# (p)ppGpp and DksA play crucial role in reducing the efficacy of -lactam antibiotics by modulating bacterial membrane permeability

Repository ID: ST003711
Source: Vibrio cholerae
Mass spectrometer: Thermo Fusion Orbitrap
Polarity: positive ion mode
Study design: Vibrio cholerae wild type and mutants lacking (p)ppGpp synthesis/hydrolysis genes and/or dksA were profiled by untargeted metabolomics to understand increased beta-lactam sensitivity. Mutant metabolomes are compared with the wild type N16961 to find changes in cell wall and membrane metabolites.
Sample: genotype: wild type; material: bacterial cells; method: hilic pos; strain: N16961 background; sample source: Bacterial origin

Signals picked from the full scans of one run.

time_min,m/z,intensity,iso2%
4.08,866.5255,1.4e4,-
4.08,841.6015,1.2e4,-
4.08,908.3841,1.1e4,-
4.08,571.5308,1.1e4,-
4.08,801.7399,1.0e4,-
4.08,883.4602,9.6e3,-
4.08,221.1384,7.8e3,-
4.08,922.3607,7.7e3,-
4.08,255.2431,7.5e3,-
4.08,848.5542,7.4e3,-
4.08,416.6156,7.1e3,-
4.08,759.2225,6.4e3,-
4.08,189.0524,6.2e3,-
4.08,120.0808,6.2e3,-
4.08,334.3034,5.9e3,-
4.08,140.1152,5.8e3,-
4.11,139.9147,5.4e4,-
4.11,885.4575,1.4e4,-
4.11,857.5753,1.3e4,-
4.11,887.4548,1.2e4,-
4.11,497.5982,1.1e4,-
4.11,423.6656,1.1e4,-
4.11,950.2431,7.2e3,-
4.11,315.2531,6.5e3,-
4.11,515.5698,6.3e3,-
4.11,136.1121,6.1e3,-
4.14,248.7813,1.9e4,-
4.14,121.0397,1.2e4,-
4.14,349.7332,9.8e3,-
4.14,889.4520,8.6e3,-
4.14,569.5335,8.5e3,-
4.14,924.3578,8.4e3,-
4.14,374.2287,8.0e3,-
4.14,141.1638,7.2e3,-
4.14,97.0398,6.7e3,-
4.14,122.0965,6.6e3,-
4.14,718.5381,6.6e3,-
4.14,357.2402,6.3e3,-
4.14,645.4635,6.1e3,-
4.17,186.8283,5.3e4,-
